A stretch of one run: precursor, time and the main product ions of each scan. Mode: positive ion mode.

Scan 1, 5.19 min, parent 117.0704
mz 42.035, i 100
mz 71.070, i 38
mz 70.068, i 8
mz 72.045, i 4

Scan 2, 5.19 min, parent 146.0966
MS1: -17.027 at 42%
mz 57.045, i 100
mz 62.929, i 100
mz 71.070, i 80
mz 100.075, i 80
mz 72.043, i 60
mz 82.063, i 60
mz 84.086, i 60
mz 43.027, i 40
mz 44.051, i 40
mz 58.065, i 40
mz 70.066, i 40
mz 40.997, i 20
mz 42.034, i 20
mz 44.933, i 20
mz 48.057, i 20
mz 55.058, i 20
mz 56.050, i 20
mz 68.045, i 20
mz 75.054, i 20
mz 76.965, i 20
mz 90.059, i 20
mz 93.999, i 20

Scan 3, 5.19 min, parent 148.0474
mz 74.007, i 100
mz 46.995, i 21
mz 88.021, i 11
mz 102.002, i 9
mz 44.980, i 8
mz 58.067, i 4
mz 64.928, i 4
mz 120.013, i 4

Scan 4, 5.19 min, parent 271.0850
mz 152.078, i 100
mz 83.060, i 60
mz 134.066, i 60
mz 84.087, i 40
mz 124.097, i 40
mz 175.089, i 40
mz 176.102, i 40
mz 214.771, i 40
mz 227.096, i 40
mz 48.902, i 20
mz 64.992, i 20
mz 70.064, i 20
mz 71.046, i 20
mz 72.994, i 20
mz 85.091, i 20
mz 87.909, i 20
mz 90.021, i 20
mz 95.081, i 20
mz 108.046, i 20
mz 110.857, i 20
mz 112.894, i 20
mz 114.029, i 20

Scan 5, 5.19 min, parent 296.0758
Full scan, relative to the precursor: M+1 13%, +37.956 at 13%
mz 149.029, i 100
mz 46.067, i 75
mz 174.123, i 50
mz 220.783, i 50
mz 260.089, i 50
mz 52.051, i 25
mz 59.051, i 25
mz 78.061, i 25
mz 87.046, i 25
mz 94.052, i 25
mz 101.063, i 25
mz 103.906, i 25
mz 110.022, i 25
mz 111.893, i 25
mz 115.045, i 25
mz 137.148, i 25
mz 148.068, i 25
mz 159.141, i 25
mz 170.805, i 25
mz 175.227, i 25
mz 181.997, i 25
mz 186.022, i 25

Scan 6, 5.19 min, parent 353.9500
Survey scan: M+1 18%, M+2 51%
mz 285.905, i 100
mz 340.929, i 49
mz 313.915, i 29
mz 341.926, i 29
mz 62.933, i 20
mz 238.048, i 20
mz 242.111, i 20
mz 312.923, i 20
mz 42.941, i 10
mz 46.066, i 10
mz 58.072, i 10
mz 58.937, i 10
mz 61.932, i 10
mz 63.047, i 10
mz 75.078, i 10
mz 76.082, i 10
mz 82.995, i 10
mz 83.891, i 10
mz 91.974, i 10
mz 97.035, i 10
mz 99.123, i 10
mz 105.924, i 10

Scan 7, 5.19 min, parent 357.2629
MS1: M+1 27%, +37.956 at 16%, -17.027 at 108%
mz 84.082, i 100
mz 211.149, i 40
mz 183.146, i 24
mz 70.067, i 16
mz 242.161, i 16
mz 62.062, i 8
mz 74.047, i 8
mz 98.060, i 8
mz 113.921, i 8
mz 114.970, i 8
mz 117.048, i 8
mz 144.021, i 8
mz 147.115, i 8
mz 162.017, i 8
mz 165.104, i 8
mz 170.071, i 8
mz 179.163, i 8
mz 182.060, i 8
mz 186.070, i 8
mz 210.998, i 8
mz 219.101, i 8
mz 221.002, i 8

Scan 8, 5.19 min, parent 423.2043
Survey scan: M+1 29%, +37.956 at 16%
mz 70.066, i 100
mz 176.884, i 75
mz 223.120, i 75
mz 84.080, i 50
mz 157.101, i 50
mz 185.095, i 50
mz 110.070, i 25
mz 116.051, i 25
mz 125.041, i 25
mz 136.087, i 25
mz 139.046, i 25
mz 154.095, i 25
mz 155.163, i 25
mz 160.904, i 25
mz 165.159, i 25
mz 167.090, i 25
mz 168.928, i 25
mz 177.912, i 25
mz 178.877, i 25
mz 180.142, i 25
mz 184.091, i 25
mz 192.810, i 25

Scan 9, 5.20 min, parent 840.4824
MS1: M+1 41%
mz 840.478, i 100
mz 592.650, i 11
mz 654.632, i 11
mz 709.395, i 11
mz 176.877, i 7
mz 397.087, i 7
mz 594.640, i 7
mz 596.303, i 7
mz 192.863, i 4
mz 202.171, i 4
mz 220.055, i 4
mz 223.937, i 4
mz 226.883, i 4
mz 229.279, i 4
mz 237.807, i 4
mz 253.260, i 4
mz 260.773, i 4
mz 267.082, i 4
mz 268.922, i 4
mz 275.109, i 4
mz 278.279, i 4
mz 291.248, i 4

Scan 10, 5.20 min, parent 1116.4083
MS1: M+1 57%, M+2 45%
mz 1116.415, i 100
mz 840.474, i 36
mz 143.061, i 7
mz 555.865, i 7
mz 890.810, i 7
mz 1061.807, i 7
mz 150.172, i 4
mz 155.044, i 4
mz 158.103, i 4
mz 205.865, i 4
mz 213.120, i 4
mz 229.077, i 4
mz 260.145, i 4
mz 267.059, i 4
mz 338.215, i 4
mz 389.220, i 4
mz 396.124, i 4
mz 400.123, i 4
mz 408.851, i 4
mz 409.144, i 4
mz 424.181, i 4
mz 504.405, i 4

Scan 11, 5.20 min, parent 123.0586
mz 80.050, i 100
mz 42.036, i 61
mz 78.040, i 28
mz 123.063, i 17
mz 40.988, i 11
mz 82.054, i 11
mz 53.042, i 6
mz 71.910, i 6
mz 77.042, i 6
mz 85.020, i 6
mz 91.016, i 6
mz 94.070, i 6
mz 106.031, i 6
mz 45.933, i 5
mz 47.996, i 5
mz 50.046, i 5
mz 59.959, i 5
mz 60.932, i 5
mz 61.936, i 5
mz 65.037, i 5
mz 68.936, i 5
mz 69.995, i 5

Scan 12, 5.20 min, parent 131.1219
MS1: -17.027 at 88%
mz 72.083, i 100
mz 43.019, i 17
mz 55.053, i 9
mz 60.046, i 6
mz 114.098, i 5
mz 44.049, i 3
mz 42.037, i 2
mz 70.064, i 2
mz 71.070, i 2

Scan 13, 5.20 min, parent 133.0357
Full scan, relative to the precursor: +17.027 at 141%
mz 44.979, i 100
mz 61.012, i 100
mz 72.082, i 67
mz 42.036, i 33
mz 43.019, i 33
mz 54.040, i 33
mz 56.963, i 33
mz 58.029, i 33
mz 58.999, i 33
mz 60.044, i 33
mz 63.059, i 33
mz 64.928, i 33
mz 70.998, i 33
mz 74.994, i 33
mz 77.003, i 33
mz 85.056, i 33
mz 87.091, i 33
mz 96.860, i 33
mz 100.001, i 33
mz 101.964, i 33
mz 105.048, i 33
mz 114.095, i 33

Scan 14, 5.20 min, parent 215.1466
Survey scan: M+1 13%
mz 72.082, i 100
mz 58.065, i 7
mz 215.148, i 7
mz 70.068, i 4
mz 100.080, i 4
mz 40.965, i 2
mz 86.030, i 2
mz 98.980, i 2
mz 108.055, i 2
mz 112.080, i 2
mz 123.033, i 2
mz 128.080, i 2
mz 143.994, i 2
mz 148.955, i 2
mz 156.062, i 2
mz 169.079, i 2
mz 184.885, i 2
mz 209.814, i 2

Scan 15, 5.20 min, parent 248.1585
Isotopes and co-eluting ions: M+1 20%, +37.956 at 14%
mz 85.029, i 100
mz 70.067, i 85
mz 87.047, i 70
mz 103.041, i 42
mz 230.180, i 28
mz 43.021, i 14
mz 45.036, i 14
mz 60.082, i 14
mz 66.932, i 14
mz 74.009, i 14
mz 83.060, i 14
mz 98.980, i 14
mz 100.859, i 14
mz 105.946, i 14
mz 112.012, i 14
mz 124.053, i 14
mz 127.018, i 14
mz 132.079, i 14
mz 136.072, i 14
mz 137.072, i 14
mz 144.075, i 14
mz 146.113, i 14

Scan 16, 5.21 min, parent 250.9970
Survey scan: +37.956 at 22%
mz 223.988, i 100
mz 196.972, i 54
mz 216.120, i 42
mz 59.050, i 15
mz 176.879, i 15
mz 85.030, i 10
mz 85.955, i 10
mz 188.125, i 10
mz 60.068, i 5
mz 72.070, i 5
mz 74.878, i 5
mz 81.053, i 5
mz 81.963, i 5
mz 98.987, i 5
mz 111.043, i 5
mz 121.033, i 5
mz 121.955, i 5
mz 123.119, i 5
mz 136.064, i 5
mz 141.815, i 5
mz 143.028, i 5
mz 154.156, i 5

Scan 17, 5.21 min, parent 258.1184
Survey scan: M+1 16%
mz 98.976, i 100
mz 84.047, i 81
mz 130.052, i 49
mz 129.071, i 33
mz 130.836, i 33
mz 176.881, i 33
mz 71.952, i 16
mz 79.100, i 16
mz 81.050, i 16
mz 86.103, i 16
mz 91.022, i 16
mz 104.104, i 16
mz 107.089, i 16
mz 125.005, i 16
mz 126.044, i 16
mz 127.081, i 16
mz 144.082, i 16
mz 151.875, i 16
mz 155.030, i 16
mz 166.114, i 16
mz 170.956, i 16
mz 180.012, i 16

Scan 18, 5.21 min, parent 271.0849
mz 152.074, i 100
mz 124.094, i 34
mz 149.074, i 34
mz 150.057, i 34
mz 176.097, i 34
mz 227.099, i 34
mz 253.130, i 34
mz 43.971, i 17
mz 69.072, i 17
mz 71.077, i 17
mz 94.059, i 17
mz 98.980, i 17
mz 99.106, i 17
mz 102.916, i 17
mz 107.937, i 17
mz 116.077, i 17
mz 129.100, i 17
mz 134.071, i 17
mz 153.025, i 17
mz 156.122, i 17
mz 162.085, i 17
mz 163.083, i 17

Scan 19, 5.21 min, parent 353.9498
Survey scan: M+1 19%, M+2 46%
mz 285.907, i 100
mz 340.918, i 54
mz 341.926, i 32
mz 265.016, i 21
mz 312.920, i 21
mz 313.918, i 21
mz 44.051, i 11
mz 60.076, i 11
mz 62.931, i 11
mz 76.073, i 11
mz 76.962, i 11
mz 78.020, i 11
mz 78.972, i 11
mz 80.098, i 11
mz 110.150, i 11
mz 126.080, i 11
mz 130.063, i 11
mz 142.828, i 11
mz 161.115, i 11
mz 164.122, i 11
mz 169.954, i 11
mz 175.191, i 11

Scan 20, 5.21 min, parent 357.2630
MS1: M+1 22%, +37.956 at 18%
mz 84.080, i 100
mz 183.158, i 32
mz 42.036, i 22
mz 55.958, i 11
mz 57.038, i 11
mz 66.966, i 11
mz 83.017, i 11
mz 90.126, i 11
mz 93.126, i 11
mz 99.124, i 11
mz 127.154, i 11
mz 130.100, i 11
mz 137.072, i 11
mz 144.117, i 11
mz 161.870, i 11
mz 162.063, i 11
mz 162.192, i 11
mz 171.997, i 11
mz 209.100, i 11
mz 211.153, i 11
mz 236.926, i 11
mz 238.909, i 11

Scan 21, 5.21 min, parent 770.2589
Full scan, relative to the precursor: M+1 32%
mz 770.256, i 100
mz 176.883, i 14
mz 357.263, i 14
mz 522.393, i 14
mz 549.996, i 14
mz 550.692, i 14
mz 726.578, i 14
mz 211.192, i 7
mz 217.749, i 7
mz 223.260, i 7
mz 227.010, i 7
mz 227.274, i 7
mz 238.015, i 7
mz 280.317, i 7
mz 282.056, i 7
mz 295.733, i 7
mz 324.007, i 7
mz 330.994, i 7
mz 359.442, i 7
mz 360.146, i 7
mz 366.454, i 7
mz 389.395, i 7

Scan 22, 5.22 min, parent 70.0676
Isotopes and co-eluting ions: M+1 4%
mz 70.067, i 100
mz 68.054, i 16
mz 41.044, i 8
mz 41.175, i 8
mz 43.063, i 8
mz 44.054, i 8
mz 44.419, i 8
mz 46.528, i 8
mz 50.607, i 8
mz 52.008, i 8
mz 52.219, i 8
mz 54.508, i 8
mz 55.390, i 8
mz 57.483, i 8
mz 61.871, i 8
mz 64.771, i 8
mz 65.395, i 8
mz 65.802, i 8
mz 68.440, i 8
mz 42.921, i 7
mz 44.904, i 7
mz 46.043, i 7

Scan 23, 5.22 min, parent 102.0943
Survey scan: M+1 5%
mz 58.067, i 100
mz 41.040, i 71
mz 42.035, i 46
mz 59.072, i 26
mz 43.018, i 16
mz 57.893, i 10
mz 74.009, i 10
mz 102.096, i 10
mz 44.067, i 5
mz 48.946, i 5
mz 49.943, i 5
mz 56.056, i 5
mz 57.034, i 5
mz 60.060, i 5
mz 61.027, i 5
mz 65.022, i 5
mz 69.014, i 5
mz 70.068, i 5
mz 76.973, i 5
mz 90.873, i 5
mz 44.981, i 4
mz 46.039, i 4

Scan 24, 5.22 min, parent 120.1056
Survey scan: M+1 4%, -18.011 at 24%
mz 102.093, i 100
mz 58.066, i 88
mz 59.075, i 49
mz 43.019, i 12
mz 60.083, i 10
mz 55.055, i 5
mz 120.103, i 4
mz 44.051, i 3
mz 72.083, i 3
mz 74.097, i 3

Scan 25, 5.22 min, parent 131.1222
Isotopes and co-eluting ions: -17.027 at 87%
mz 72.082, i 100
mz 43.018, i 18
mz 55.056, i 8
mz 60.047, i 6
mz 114.093, i 3
mz 102.097, i 2

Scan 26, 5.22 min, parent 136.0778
mz 119.039, i 100
mz 92.028, i 23
mz 91.057, i 23
mz 94.044, i 20
mz 72.083, i 20
mz 67.031, i 11
mz 109.051, i 9
mz 65.041, i 7
mz 107.051, i 7
mz 55.032, i 5
mz 57.034, i 5
mz 60.045, i 5
mz 42.069, i 2
mz 43.021, i 2
mz 56.049, i 2
mz 64.005, i 2
mz 77.006, i 2
mz 82.044, i 2
mz 88.984, i 2
mz 106.069, i 2
mz 114.093, i 2
mz 119.162, i 2

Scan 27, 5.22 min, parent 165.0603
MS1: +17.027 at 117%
mz 82.999, i 100
mz 111.005, i 52
mz 95.051, i 14
mz 139.014, i 10
mz 77.040, i 7
mz 91.057, i 7
mz 101.014, i 7
mz 58.995, i 5
mz 119.061, i 5
mz 121.922, i 5
mz 122.099, i 5
mz 123.048, i 5
mz 50.988, i 2
mz 59.907, i 2
mz 71.953, i 2
mz 76.003, i 2
mz 81.049, i 2
mz 97.129, i 2
mz 98.973, i 2
mz 103.058, i 2
mz 106.070, i 2
mz 107.077, i 2

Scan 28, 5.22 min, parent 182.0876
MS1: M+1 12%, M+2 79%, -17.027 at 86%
mz 91.054, i 100
mz 123.047, i 60
mz 119.053, i 60
mz 136.080, i 44
mz 95.051, i 36
mz 77.040, i 10
mz 107.055, i 7
mz 109.065, i 5
mz 98.979, i 5
mz 103.059, i 4
mz 99.983, i 3
mz 118.071, i 3
mz 147.045, i 3
mz 65.041, i 2
mz 71.950, i 2
mz 82.999, i 2

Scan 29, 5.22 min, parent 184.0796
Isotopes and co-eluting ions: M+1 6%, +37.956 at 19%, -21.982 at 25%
mz 86.098, i 100
mz 125.003, i 89
mz 98.986, i 51
mz 71.075, i 39
mz 82.998, i 32
mz 60.083, i 19
mz 91.057, i 15
mz 101.010, i 15
mz 111.008, i 15
mz 45.034, i 11
mz 95.051, i 11
mz 104.109, i 11
mz 123.045, i 11
mz 136.080, i 11
mz 166.076, i 11
mz 80.974, i 8
mz 84.999, i 8
mz 93.062, i 8
mz 101.971, i 8
mz 113.006, i 8
mz 119.055, i 8
mz 147.045, i 8

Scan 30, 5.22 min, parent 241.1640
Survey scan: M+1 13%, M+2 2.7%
mz 98.978, i 100
mz 241.160, i 50
mz 84.083, i 11
mz 58.067, i 9
mz 196.103, i 5
mz 128.111, i 4
mz 223.985, i 4
mz 50.904, i 2
mz 82.995, i 2
mz 86.098, i 2
mz 98.099, i 2
mz 116.986, i 2
mz 125.005, i 2
mz 144.102, i 2

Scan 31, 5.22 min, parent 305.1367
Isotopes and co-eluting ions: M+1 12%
mz 150.062, i 100
mz 270.094, i 94
mz 112.092, i 72
mz 98.979, i 57
mz 110.076, i 57
mz 214.108, i 57
mz 241.174, i 57
mz 244.118, i 57
mz 124.083, i 43
mz 156.083, i 43
mz 226.102, i 43
mz 242.100, i 43
mz 243.133, i 43
mz 70.065, i 29
mz 83.059, i 29
mz 120.058, i 29
mz 152.043, i 29
mz 196.097, i 29
mz 199.094, i 29
mz 200.086, i 29
mz 232.122, i 29
mz 252.085, i 29

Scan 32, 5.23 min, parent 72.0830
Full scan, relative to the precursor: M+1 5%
mz 42.036, i 100
mz 57.059, i 51
mz 53.040, i 31
mz 55.056, i 31
mz 56.052, i 31
mz 72.081, i 31
mz 44.050, i 20
mz 44.829, i 10
mz 47.293, i 10
mz 47.658, i 10
mz 54.730, i 10
mz 55.582, i 10
mz 59.744, i 10
mz 65.143, i 10
mz 67.002, i 10
mz 40.968, i 9
mz 42.957, i 9
mz 45.903, i 9
mz 48.078, i 9
mz 49.971, i 9
mz 51.969, i 9
mz 54.038, i 9

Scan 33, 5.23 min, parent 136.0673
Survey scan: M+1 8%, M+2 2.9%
mz 119.039, i 100
mz 136.067, i 59
mz 91.053, i 21
mz 92.025, i 16
mz 65.013, i 10
mz 67.030, i 10
mz 109.054, i 10
mz 77.038, i 8
mz 94.045, i 8
mz 40.017, i 5
mz 54.000, i 5
mz 80.050, i 5
mz 107.049, i 5
mz 48.989, i 3
mz 53.060, i 3
mz 55.028, i 3
mz 61.910, i 3
mz 63.897, i 3
mz 69.092, i 3
mz 82.040, i 3
mz 83.095, i 3
mz 90.053, i 3

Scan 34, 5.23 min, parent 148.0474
mz 74.007, i 100
mz 46.996, i 25
mz 88.024, i 17
mz 102.005, i 9
mz 44.981, i 6
mz 120.015, i 6
mz 58.066, i 4
mz 59.075, i 3
mz 87.014, i 3
mz 133.022, i 3

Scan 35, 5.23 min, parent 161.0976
mz 74.063, i 100
mz 56.050, i 63
mz 42.034, i 28
mz 98.062, i 18
mz 71.063, i 15
mz 93.046, i 15
mz 99.057, i 15
mz 102.058, i 15
mz 57.034, i 11
mz 43.018, i 7
mz 58.066, i 7
mz 76.046, i 7
mz 84.043, i 7
mz 97.078, i 7
mz 100.043, i 7
mz 115.035, i 7
mz 120.064, i 7
mz 42.901, i 4
mz 44.031, i 4
mz 46.069, i 4
mz 46.997, i 4
mz 54.036, i 4

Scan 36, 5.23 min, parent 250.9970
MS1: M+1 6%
mz 223.985, i 100
mz 196.972, i 41
mz 216.122, i 21
mz 59.053, i 9
mz 122.908, i 9
mz 176.888, i 9
mz 188.123, i 9
mz 56.047, i 4
mz 58.081, i 4
mz 63.088, i 4
mz 66.099, i 4
mz 70.063, i 4
mz 90.986, i 4
mz 94.936, i 4
mz 96.118, i 4
mz 96.925, i 4
mz 98.050, i 4
mz 117.042, i 4
mz 126.983, i 4
mz 136.019, i 4
mz 141.860, i 4
mz 144.006, i 4

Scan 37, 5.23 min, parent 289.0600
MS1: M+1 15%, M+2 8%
mz 140.022, i 100
mz 186.029, i 77
mz 243.050, i 61
mz 158.027, i 46
mz 112.028, i 31
mz 151.861, i 31
mz 205.828, i 31
mz 238.297, i 31
mz 69.890, i 15
mz 89.991, i 15
mz 92.994, i 15
mz 110.069, i 15
mz 113.049, i 15
mz 128.021, i 15
mz 133.170, i 15
mz 136.988, i 15
mz 144.068, i 15
mz 145.913, i 15
mz 146.931, i 15
mz 151.098, i 15
mz 159.103, i 15
mz 164.841, i 15

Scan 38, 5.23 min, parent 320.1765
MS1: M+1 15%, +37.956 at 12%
mz 84.083, i 100
mz 104.053, i 66
mz 130.088, i 66
mz 129.111, i 52
mz 146.067, i 39
mz 147.117, i 39
mz 56.054, i 26
mz 61.014, i 26
mz 98.062, i 26
mz 275.752, i 26
mz 101.110, i 13
mz 102.077, i 13
mz 103.866, i 13
mz 106.051, i 13
mz 111.936, i 13
mz 113.960, i 13
mz 114.987, i 13
mz 122.921, i 13
mz 127.860, i 13
mz 136.098, i 13
mz 139.975, i 13
mz 151.901, i 13

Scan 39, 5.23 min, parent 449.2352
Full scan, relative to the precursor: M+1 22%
mz 449.235, i 100
mz 175.128, i 12
mz 259.151, i 12
mz 70.069, i 6
mz 74.059, i 6
mz 84.082, i 6
mz 104.058, i 6
mz 105.967, i 6
mz 116.068, i 6
mz 158.100, i 6
mz 174.060, i 6
mz 238.933, i 6
mz 257.110, i 6
mz 371.196, i 6
mz 144.085, i 3
mz 145.862, i 3
mz 146.069, i 3
mz 146.902, i 3
mz 150.177, i 3
mz 151.186, i 3
mz 191.068, i 3
mz 193.999, i 3

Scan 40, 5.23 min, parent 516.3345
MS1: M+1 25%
mz 516.339, i 100
mz 417.254, i 37
mz 176.882, i 16
mz 498.325, i 16
mz 232.175, i 10
mz 254.229, i 10
mz 257.171, i 10
mz 276.892, i 10
mz 449.244, i 10
mz 163.083, i 5
mz 168.984, i 5
mz 188.232, i 5
mz 196.089, i 5
mz 198.117, i 5
mz 202.099, i 5
mz 207.264, i 5
mz 209.030, i 5
mz 218.793, i 5
mz 243.105, i 5
mz 247.748, i 5
mz 248.742, i 5
mz 259.769, i 5

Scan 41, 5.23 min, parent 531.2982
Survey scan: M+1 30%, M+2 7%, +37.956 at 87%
mz 398.216, i 100
mz 370.227, i 44
mz 416.229, i 44
mz 86.099, i 35
mz 203.109, i 35
mz 380.212, i 26
mz 495.262, i 26
mz 516.333, i 26
mz 116.077, i 17
mz 171.079, i 17
mz 215.154, i 17
mz 228.142, i 17
mz 252.254, i 17
mz 297.163, i 17
mz 304.157, i 17
mz 311.189, i 17
mz 329.201, i 17
mz 332.793, i 17
mz 363.176, i 17
mz 380.070, i 17
mz 499.031, i 17
mz 174.790, i 9

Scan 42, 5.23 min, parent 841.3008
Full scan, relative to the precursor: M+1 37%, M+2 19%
mz 841.301, i 100
mz 398.219, i 5
mz 78.932, i 3
mz 425.490, i 3
mz 569.449, i 3
mz 181.859, i 2
mz 199.910, i 2
mz 203.111, i 2
mz 205.214, i 2
mz 215.138, i 2
mz 219.959, i 2
mz 228.144, i 2
mz 228.277, i 2
mz 238.835, i 2
mz 240.776, i 2
mz 244.762, i 2
mz 245.166, i 2
mz 249.767, i 2
mz 250.038, i 2
mz 251.030, i 2
mz 253.043, i 2
mz 268.107, i 2

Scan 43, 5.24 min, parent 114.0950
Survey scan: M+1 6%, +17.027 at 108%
mz 72.084, i 100
mz 41.042, i 75
mz 55.056, i 75
mz 60.046, i 75
mz 68.052, i 75
mz 43.024, i 50
mz 44.051, i 50
mz 78.067, i 50
mz 114.092, i 50
mz 42.032, i 25
mz 70.909, i 25
mz 73.040, i 25
mz 73.937, i 25
mz 97.084, i 25
mz 111.983, i 25
mz 45.956, i 21
mz 47.016, i 21
mz 51.985, i 21
mz 53.036, i 21
mz 54.004, i 21
mz 56.000, i 21
mz 57.003, i 21

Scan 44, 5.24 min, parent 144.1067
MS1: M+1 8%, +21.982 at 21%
mz 85.030, i 100
mz 58.065, i 26
mz 60.082, i 18
mz 44.051, i 5
mz 57.035, i 5
mz 59.075, i 5
mz 45.059, i 4
mz 41.039, i 3

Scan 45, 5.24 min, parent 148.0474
mz 74.007, i 100
mz 88.024, i 26
mz 46.995, i 24
mz 102.002, i 12
mz 44.982, i 7
mz 120.015, i 5
mz 84.079, i 4
mz 58.067, i 3
mz 67.058, i 3
mz 44.051, i 2
mz 87.017, i 2
mz 133.022, i 2
mz 148.049, i 2

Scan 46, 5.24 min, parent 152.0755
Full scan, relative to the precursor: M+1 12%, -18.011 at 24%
mz 107.076, i 100
mz 88.021, i 50
mz 106.067, i 50
mz 46.995, i 33
mz 60.991, i 33
mz 63.008, i 33
mz 74.009, i 33
mz 79.055, i 33
mz 105.046, i 33
mz 134.070, i 33
mz 43.016, i 17
mz 55.053, i 17
mz 56.052, i 17
mz 57.038, i 17
mz 59.051, i 17
mz 67.061, i 17
mz 72.094, i 17
mz 77.043, i 17
mz 78.043, i 17
mz 81.058, i 17
mz 84.087, i 17
mz 92.056, i 17

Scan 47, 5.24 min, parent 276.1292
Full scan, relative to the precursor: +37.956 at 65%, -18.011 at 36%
mz 130.050, i 100
mz 84.047, i 70
mz 60.045, i 35
mz 102.060, i 35
mz 112.038, i 35
mz 44.953, i 17
mz 48.002, i 17
mz 63.958, i 17
mz 70.068, i 17
mz 75.880, i 17
mz 78.069, i 17
mz 101.069, i 17
mz 103.863, i 17
mz 117.097, i 17
mz 121.095, i 17
mz 123.981, i 17
mz 125.077, i 17
mz 136.041, i 17
mz 141.078, i 17
mz 147.076, i 17
mz 155.990, i 17
mz 183.990, i 17

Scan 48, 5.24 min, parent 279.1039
mz 149.026, i 100
mz 201.050, i 18
mz 57.069, i 13
mz 80.054, i 2
mz 121.035, i 2

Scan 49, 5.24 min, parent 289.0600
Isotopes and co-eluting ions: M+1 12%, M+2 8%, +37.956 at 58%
mz 149.027, i 100
mz 186.026, i 84
mz 140.022, i 56
mz 243.054, i 56
mz 57.070, i 42
mz 86.099, i 42
mz 112.025, i 42
mz 116.020, i 28
mz 146.919, i 28
mz 158.031, i 28
mz 175.136, i 28
mz 197.041, i 28
mz 201.052, i 28
mz 215.057, i 28
mz 44.009, i 14
mz 47.977, i 14
mz 55.040, i 14
mz 64.897, i 14
mz 71.057, i 14
mz 74.023, i 14
mz 82.927, i 14
mz 88.936, i 14

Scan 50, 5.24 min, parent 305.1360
mz 243.127, i 100
mz 150.062, i 93
mz 112.090, i 74
mz 110.072, i 72
mz 244.118, i 72
mz 214.106, i 57
mz 226.104, i 57
mz 270.092, i 57
mz 156.081, i 43
mz 200.084, i 43
mz 232.107, i 43
mz 305.133, i 43
mz 95.058, i 29
mz 124.083, i 29
mz 199.094, i 29
mz 241.117, i 29
mz 252.078, i 29
mz 259.126, i 29
mz 288.109, i 29
mz 46.068, i 14
mz 52.072, i 14
mz 77.022, i 14

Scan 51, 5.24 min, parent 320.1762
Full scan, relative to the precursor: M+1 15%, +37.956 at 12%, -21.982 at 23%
mz 104.055, i 100
mz 130.088, i 100
mz 84.086, i 80
mz 129.109, i 80
mz 147.121, i 80
mz 146.071, i 60
mz 98.061, i 40
mz 46.910, i 20
mz 58.962, i 20
mz 65.969, i 20
mz 77.984, i 20
mz 83.100, i 20
mz 88.981, i 20
mz 104.946, i 20
mz 125.060, i 20
mz 150.058, i 20
mz 154.862, i 20
mz 157.054, i 20
mz 162.085, i 20
mz 163.972, i 20
mz 165.121, i 20
mz 165.916, i 20

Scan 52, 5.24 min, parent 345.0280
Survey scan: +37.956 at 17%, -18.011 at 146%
mz 70.064, i 100
mz 116.071, i 100
mz 44.009, i 50
mz 84.087, i 50
mz 98.990, i 50
mz 99.908, i 50
mz 113.949, i 50
mz 129.832, i 50
mz 144.943, i 50
mz 161.915, i 50
mz 176.881, i 50
mz 178.866, i 50
mz 185.822, i 50
mz 187.102, i 50
mz 188.078, i 50
mz 229.864, i 50
mz 234.044, i 50
mz 241.908, i 50
mz 243.883, i 50
mz 245.999, i 50
mz 263.801, i 50
mz 273.094, i 50

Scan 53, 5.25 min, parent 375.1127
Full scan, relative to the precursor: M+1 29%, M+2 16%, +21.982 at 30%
mz 176.879, i 100
mz 276.834, i 100
mz 154.163, i 67
mz 160.911, i 67
mz 208.111, i 67
mz 304.667, i 67
mz 75.037, i 33
mz 80.024, i 33
mz 86.914, i 33
mz 101.069, i 33
mz 121.036, i 33
mz 131.846, i 33
mz 140.121, i 33
mz 149.144, i 33
mz 150.839, i 33
mz 154.940, i 33
mz 156.060, i 33
mz 164.035, i 33
mz 172.115, i 33
mz 177.191, i 33
mz 181.045, i 33
mz 184.180, i 33

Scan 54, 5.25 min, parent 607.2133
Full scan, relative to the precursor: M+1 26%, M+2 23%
mz 607.218, i 100
mz 563.182, i 27
mz 533.179, i 20
mz 191.992, i 13
mz 405.420, i 13
mz 451.926, i 13
mz 475.405, i 13
mz 577.212, i 13
mz 126.110, i 7
mz 146.945, i 7
mz 147.955, i 7
mz 167.912, i 7
mz 176.050, i 7
mz 181.035, i 7
mz 227.206, i 7
mz 231.162, i 7
mz 237.038, i 7
mz 248.102, i 7
mz 249.006, i 7
mz 286.164, i 7
mz 286.328, i 7
mz 292.842, i 7

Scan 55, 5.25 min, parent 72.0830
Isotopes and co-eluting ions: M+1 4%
mz 42.035, i 100
mz 56.053, i 47
mz 57.059, i 38
mz 72.084, i 38
mz 55.056, i 28
mz 70.362, i 19
mz 46.123, i 9
mz 53.036, i 9
mz 57.815, i 9
mz 59.862, i 9
mz 63.101, i 9
mz 65.677, i 9
mz 42.903, i 8
mz 47.937, i 8
mz 49.944, i 8
mz 51.021, i 8
mz 52.908, i 8
mz 54.018, i 8
mz 57.490, i 8
mz 58.375, i 8
mz 58.506, i 8
mz 58.731, i 8

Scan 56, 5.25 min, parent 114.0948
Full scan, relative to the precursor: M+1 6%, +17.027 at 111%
mz 68.051, i 100
mz 43.018, i 67
mz 41.041, i 58
mz 55.054, i 53
mz 72.081, i 42
mz 44.051, i 21
mz 114.096, i 21
mz 53.060, i 11
mz 60.047, i 11
mz 64.010, i 11
mz 69.975, i 11
mz 76.935, i 11
mz 82.068, i 11
mz 84.984, i 11
mz 86.064, i 11
mz 90.086, i 11
mz 96.048, i 11
mz 102.038, i 11
mz 104.920, i 11
mz 40.067, i 9
mz 42.033, i 9
mz 48.992, i 9

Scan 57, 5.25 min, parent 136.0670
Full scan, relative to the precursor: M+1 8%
mz 119.039, i 100
mz 136.067, i 52
mz 67.031, i 21
mz 91.058, i 21
mz 92.025, i 20
mz 94.042, i 10
mz 55.055, i 8
mz 65.039, i 8
mz 72.083, i 8
mz 109.051, i 8
mz 40.019, i 6
mz 41.039, i 6
mz 57.059, i 6
mz 77.015, i 6
mz 82.041, i 6
mz 43.031, i 4
mz 58.069, i 4
mz 44.051, i 2
mz 46.059, i 2
mz 55.924, i 2
mz 59.057, i 2
mz 95.040, i 2

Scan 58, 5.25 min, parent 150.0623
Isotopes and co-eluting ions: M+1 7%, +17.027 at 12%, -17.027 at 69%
mz 61.011, i 100
mz 56.050, i 70
mz 74.024, i 10
mz 76.006, i 5
mz 87.029, i 5
mz 44.981, i 3
mz 58.995, i 3
mz 102.055, i 3
mz 72.007, i 2
mz 75.025, i 2
mz 82.040, i 2
mz 85.035, i 2
mz 104.056, i 2
mz 119.039, i 2
mz 132.103, i 2
mz 133.038, i 2

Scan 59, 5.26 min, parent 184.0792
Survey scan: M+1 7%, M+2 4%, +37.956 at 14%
mz 86.098, i 100
mz 125.003, i 61
mz 149.038, i 49
mz 121.041, i 35
mz 98.987, i 31
mz 82.999, i 24
mz 71.071, i 18
mz 45.033, i 14
mz 111.007, i 11
mz 56.051, i 8
mz 60.085, i 8
mz 93.047, i 8
mz 104.109, i 8
mz 85.056, i 5
mz 91.056, i 5
mz 101.010, i 5
mz 153.885, i 5
mz 166.070, i 5
mz 167.053, i 5
mz 184.079, i 5
mz 40.054, i 3
mz 42.064, i 3

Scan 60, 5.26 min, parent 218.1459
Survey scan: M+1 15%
mz 85.030, i 100
mz 70.065, i 15
mz 84.046, i 15
mz 159.077, i 15
mz 90.059, i 11
mz 145.080, i 11
mz 71.071, i 7
mz 72.086, i 7
mz 88.042, i 7
mz 98.979, i 7
mz 101.076, i 7
mz 112.053, i 7
mz 113.066, i 7
mz 125.002, i 7
mz 128.075, i 7
mz 173.079, i 7
mz 202.947, i 7
mz 44.056, i 4
mz 57.034, i 4
mz 60.086, i 4
mz 69.034, i 4
mz 74.886, i 4

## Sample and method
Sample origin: Homo sapiens
Mass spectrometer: ABI Sciex 6600 TripleTOF
Study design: Untargeted metabolomics of MCF-7 breast cancer cells comparing control cells with YEATS4 knockdown cells. The study tests how this histone crotonylation reader affects fatty acid metabolism. Pooled QC samples were also run.
Sample: genotype: YEATS7 knockdown; material: breast cancer cells; strain: MCF-7; sample source: MCF-7 cell
Dataset: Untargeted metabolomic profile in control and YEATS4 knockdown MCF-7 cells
